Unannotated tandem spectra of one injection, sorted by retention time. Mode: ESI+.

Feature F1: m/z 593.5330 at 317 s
151.112 (91), 216.186 (80), 229.173 (134), 274.087 (91), 279.229 (125), 293.236 (77), 309.984 (85), 336.931 (80), 386.313 (80), 451.272 (85), 462.406 (85), 502.421 (94), 507.350 (105), 510.328 (102), 560.460 (122), 575.522 (228), 577.575 (142), 581.459 (91), 590.431 (162), 591.313 (140), 591.419 (171), 593.534 (999)

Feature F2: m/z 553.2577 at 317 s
111.040 (75), 137.058 (102), 189.117 (100), 230.006 (80), 237.188 (75), 342.736 (80), 372.094 (86), 376.119 (75), 376.312 (75), 382.954 (83), 397.316 (108), 423.304 (69), 442.155 (80), 471.074 (69), 488.279 (69), 509.015 (75), 513.347 (80), 517.295 (69), 550.623 (324), 551.320 (133), 551.630 (290), 553.257 (999)

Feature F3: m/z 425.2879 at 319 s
98.031 (54), 165.127 (40), 221.996 (78), 245.878 (60), 249.912 (44), 263.243 (58), 298.850 (76), 315.120 (66), 369.145 (60), 377.256 (62), 387.317 (38), 405.338 (58), 407.989 (40), 408.367 (62), 409.291 (64), 423.220 (66), 423.343 (68), 425.289 (999)

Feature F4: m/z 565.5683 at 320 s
80.946 (124), 216.852 (81), 281.297 (421), 282.278 (999), 283.278 (208), 284.283 (89), 299.300 (418), 300.305 (162), 309.323 (96), 310.308 (350), 311.312 (198), 327.341 (172), 379.756 (167), 401.748 (79), 478.337 (129), 481.130 (68), 529.341 (86), 531.291 (94), 547.568 (68), 549.434 (68), 562.400 (101), 563.374 (71)

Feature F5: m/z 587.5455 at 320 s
90.978 (36), 135.075 (35), 195.113 (34), 243.939 (28), 254.813 (33), 283.146 (29), 284.154 (31), 295.227 (33), 299.139 (28), 317.186 (33), 319.209 (33), 333.743 (28), 390.197 (27), 449.689 (27), 466.836 (34), 478.283 (27), 526.747 (29), 532.344 (32), 543.305 (60), 562.327 (30), 585.402 (69), 587.547 (999)

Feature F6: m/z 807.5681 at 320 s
125.000 (28), 157.084 (22), 184.071 (999), 185.075 (132), 186.079 (24), 233.113 (32), 336.217 (21), 621.474 (29), 722.097 (21), 746.477 (26), 804.552 (46), 804.682 (22), 804.959 (22), 805.553 (23), 807.570 (187)

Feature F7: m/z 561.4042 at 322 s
125.057 (237), 142.900 (290), 213.030 (313), 223.166 (259), 273.075 (259), 279.104 (290), 281.290 (450), 282.281 (770), 291.877 (282), 299.310 (450), 309.323 (404), 310.306 (229), 327.336 (656), 339.239 (229), 375.215 (237), 387.278 (259), 478.229 (259), 496.276 (244), 521.264 (442), 558.377 (442), 559.401 (999), 559.521 (580)

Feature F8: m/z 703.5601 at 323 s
184.073 (999), 185.070 (72), 254.827 (40), 268.818 (40), 355.069 (50), 371.159 (51), 415.118 (53), 476.273 (44), 503.404 (46), 532.371 (46), 538.415 (44), 549.124 (51), 549.419 (40), 588.168 (46), 588.502 (59), 590.379 (59), 644.005 (44), 644.049 (105), 655.227 (46), 665.384 (46), 685.532 (42), 703.566 (227)

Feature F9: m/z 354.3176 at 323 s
77.007 (118), 95.016 (50), 97.023 (49), 99.059 (47), 101.042 (43), 107.964 (43), 113.076 (140), 116.059 (47), 117.074 (43), 121.016 (52), 125.137 (50), 131.088 (138), 147.085 (82), 264.268 (49), 296.286 (49), 313.205 (63), 313.292 (269), 314.298 (142), 331.301 (999), 332.300 (172), 349.313 (130), 354.315 (255)

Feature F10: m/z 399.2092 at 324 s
109.065 (103), 155.135 (54), 160.102 (49), 186.975 (63), 233.219 (81), 244.838 (49), 253.072 (58), 338.297 (67), 371.216 (47), 379.318 (40), 384.330 (81), 399.208 (999)

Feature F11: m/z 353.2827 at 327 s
77.004 (291), 87.024 (137), 93.035 (104), 101.040 (316), 113.078 (151), 117.071 (158), 137.059 (104), 147.081 (93), 155.132 (137), 159.120 (93), 183.120 (144), 197.173 (93), 295.275 (108), 302.116 (115), 313.302 (277), 314.292 (198), 331.305 (999), 332.297 (291), 335.284 (147), 349.307 (119), 350.311 (172), 351.074 (133)

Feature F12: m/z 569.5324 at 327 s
237.196 (17), 239.235 (16), 281.287 (26), 282.294 (48), 283.287 (30), 286.109 (17), 300.305 (19), 310.326 (17), 317.248 (32), 319.256 (17), 327.339 (18), 328.340 (24), 331.300 (34), 332.304 (28), 333.260 (21), 551.519 (41), 552.529 (20), 557.489 (20), 566.384 (18), 566.578 (49), 567.403 (19), 569.533 (999)

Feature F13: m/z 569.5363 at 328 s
143.072 (68), 153.090 (80), 158.967 (92), 175.092 (82), 185.897 (68), 240.166 (72), 281.303 (70), 282.280 (134), 282.301 (86), 284.234 (70), 285.285 (74), 300.311 (130), 310.310 (68), 311.309 (116), 327.329 (88), 475.902 (82), 548.327 (70), 551.520 (76), 566.575 (261), 567.398 (118), 567.568 (88), 569.532 (999)

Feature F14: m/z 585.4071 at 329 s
241.100 (120), 243.176 (146), 253.145 (140), 281.251 (107), 289.146 (117), 299.138 (210), 318.913 (137), 319.853 (90), 341.204 (93), 361.233 (699), 362.226 (216), 381.179 (103), 389.343 (93), 400.336 (120), 409.275 (216), 422.260 (163), 431.316 (137), 524.911 (90), 552.345 (113), 567.551 (113), 582.290 (113), 585.413 (999)

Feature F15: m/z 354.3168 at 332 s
77.005 (180), 79.054 (94), 80.020 (113), 81.072 (107), 107.026 (104), 115.058 (104), 117.072 (140), 162.899 (104), 167.144 (104), 179.181 (213), 193.151 (168), 197.176 (110), 251.274 (100), 253.116 (97), 295.278 (323), 296.266 (137), 313.288 (408), 331.303 (999), 332.305 (107), 335.336 (94), 350.313 (104), 354.321 (283)

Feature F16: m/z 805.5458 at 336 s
125.000 (31), 146.984 (62), 164.991 (21), 183.977 (30), 184.072 (999), 185.077 (57), 186.072 (39), 322.220 (25), 413.288 (21), 417.901 (20), 438.139 (26), 473.244 (24), 491.961 (27), 599.445 (30), 599.494 (35), 600.513 (23), 621.487 (115), 622.486 (80), 635.489 (21), 745.489 (73), 746.487 (58), 781.448 (20)

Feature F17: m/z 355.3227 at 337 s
97.101 (231), 99.063 (276), 103.059 (95), 111.060 (86), 112.066 (80), 113.078 (187), 131.090 (172), 133.089 (101), 149.100 (246), 167.109 (80), 272.882 (101), 285.048 (92), 295.279 (169), 311.286 (89), 312.942 (80), 313.293 (341), 314.292 (208), 331.304 (999), 332.308 (113), 333.308 (127), 336.323 (83), 349.310 (125)

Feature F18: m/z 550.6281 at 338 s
180.873 (51), 237.181 (59), 249.037 (59), 269.223 (63), 309.276 (65), 310.097 (69), 326.959 (53), 358.305 (51), 364.973 (53), 370.296 (67), 379.772 (78), 381.328 (71), 411.178 (57), 425.311 (53), 431.204 (71), 502.410 (51), 513.376 (67), 531.422 (51), 547.409 (49), 547.504 (55), 548.438 (53), 550.629 (999)

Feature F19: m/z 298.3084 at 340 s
80.947 (104), 85.099 (78), 95.085 (109), 97.102 (126), 123.052 (82), 135.969 (56), 162.903 (73), 177.931 (75), 202.118 (133), 209.073 (61), 233.893 (82), 252.028 (53), 257.912 (75), 258.139 (49), 280.299 (80), 296.240 (85), 298.307 (999)

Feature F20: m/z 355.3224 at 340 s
77.004 (260), 95.015 (169), 99.062 (130), 111.060 (54), 111.113 (54), 113.080 (74), 115.066 (89), 117.072 (163), 121.068 (61), 131.088 (174), 148.083 (70), 153.051 (87), 295.280 (80), 313.293 (571), 314.291 (174), 325.705 (70), 331.304 (999), 331.395 (69), 332.308 (463), 333.318 (70), 349.313 (111), 353.260 (93)

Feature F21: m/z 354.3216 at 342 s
75.027 (184), 83.084 (100), 89.039 (106), 91.055 (115), 110.989 (127), 113.076 (160), 117.077 (91), 153.087 (85), 163.119 (106), 167.172 (87), 177.129 (109), 184.151 (109), 198.174 (100), 216.937 (121), 226.952 (169), 246.236 (97), 271.240 (127), 313.291 (263), 315.298 (121), 331.304 (999), 332.311 (257), 354.318 (401)

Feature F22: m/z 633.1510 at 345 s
149.131 (11), 185.998 (12), 206.970 (12), 223.062 (22), 224.066 (36), 269.003 (17), 297.079 (29), 299.086 (11), 333.945 (12), 342.011 (13), 343.026 (11), 355.062 (28), 357.064 (42), 371.100 (44), 372.102 (22), 373.097 (49), 374.092 (21), 431.089 (23), 437.184 (12), 467.817 (15), 631.017 (12), 633.151 (999)

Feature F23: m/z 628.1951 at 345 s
167.053 (192), 207.031 (179), 223.064 (558), 225.044 (335), 239.090 (118), 266.997 (259), 281.055 (217), 285.008 (129), 297.084 (253), 299.062 (442), 301.058 (94), 355.067 (999), 356.071 (319), 357.063 (237), 359.031 (262), 371.098 (885), 372.097 (576), 373.095 (179), 429.084 (262), 430.090 (141), 445.120 (253), 447.117 (94)

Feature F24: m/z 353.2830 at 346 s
75.028 (204), 85.098 (321), 99.059 (168), 103.055 (182), 129.070 (168), 132.085 (153), 143.087 (292), 147.087 (212), 181.084 (146), 215.185 (168), 240.861 (350), 258.856 (255), 261.063 (212), 267.243 (233), 295.280 (372), 308.898 (204), 315.299 (197), 331.301 (999), 337.341 (204), 347.267 (190), 351.255 (357), 351.288 (270)

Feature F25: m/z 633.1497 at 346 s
207.060 (49), 225.056 (51), 301.123 (53), 309.311 (49), 310.119 (88), 329.242 (49), 330.257 (90), 331.098 (225), 332.002 (49), 332.107 (163), 344.108 (163), 355.066 (71), 357.066 (64), 371.100 (61), 448.117 (56), 515.374 (53), 572.184 (48), 587.526 (49), 614.440 (51), 630.244 (178), 631.472 (95), 633.151 (999)

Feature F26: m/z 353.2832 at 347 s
77.005 (71), 113.077 (42), 147.081 (104), 148.084 (43), 149.097 (47), 183.087 (43), 248.870 (40), 256.944 (75), 264.163 (44), 293.279 (66), 294.174 (43), 295.287 (72), 306.240 (47), 310.266 (44), 310.307 (43), 313.291 (66), 323.305 (44), 331.307 (180), 332.305 (47), 351.229 (40), 351.262 (61), 353.281 (999)

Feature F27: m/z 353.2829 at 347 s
108.143 (28), 117.074 (37), 147.076 (51), 157.107 (32), 165.051 (57), 167.049 (50), 210.079 (39), 216.913 (54), 259.212 (75), 294.950 (25), 295.283 (40), 313.288 (78), 324.145 (49), 331.306 (437), 333.200 (25), 349.318 (47), 351.175 (64), 353.282 (999)

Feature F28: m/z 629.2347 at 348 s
117.957 (34), 283.033 (29), 299.059 (65), 299.122 (52), 309.123 (52), 331.102 (999), 332.101 (79), 333.107 (85), 343.104 (231), 344.100 (88), 347.690 (48), 355.076 (29), 371.097 (32), 409.181 (42), 412.217 (32), 420.057 (33), 443.938 (34), 518.145 (42), 541.973 (29), 564.347 (34), 566.102 (34), 629.234 (463)

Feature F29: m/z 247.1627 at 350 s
124.062 (47), 124.086 (999), 125.087 (149), 189.111 (47), 206.136 (44), 211.061 (87), 212.212 (59), 233.084 (47)

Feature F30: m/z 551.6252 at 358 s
98.916 (86), 188.946 (121), 213.982 (111), 241.791 (80), 312.094 (104), 342.772 (111), 360.321 (121), 374.381 (107), 392.857 (190), 393.139 (114), 396.810 (97), 446.784 (90), 448.428 (90), 463.793 (114), 465.000 (86), 472.116 (86), 511.293 (107), 535.452 (114), 547.924 (100), 549.447 (194), 549.492 (100), 551.631 (999)

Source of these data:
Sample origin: Homo sapiens
MS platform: maXis
Preparation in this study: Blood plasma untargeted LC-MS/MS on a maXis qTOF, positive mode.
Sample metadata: time: 060 min after dosing; treatment: probe drugs (omeprazole, dextromethorphan, caffeine, midazolam); method: LC-MS/MS positive mode maXis; clinical group: after antibiotics; material: blood plasma
Title: INN - Drug Metabolism Blood
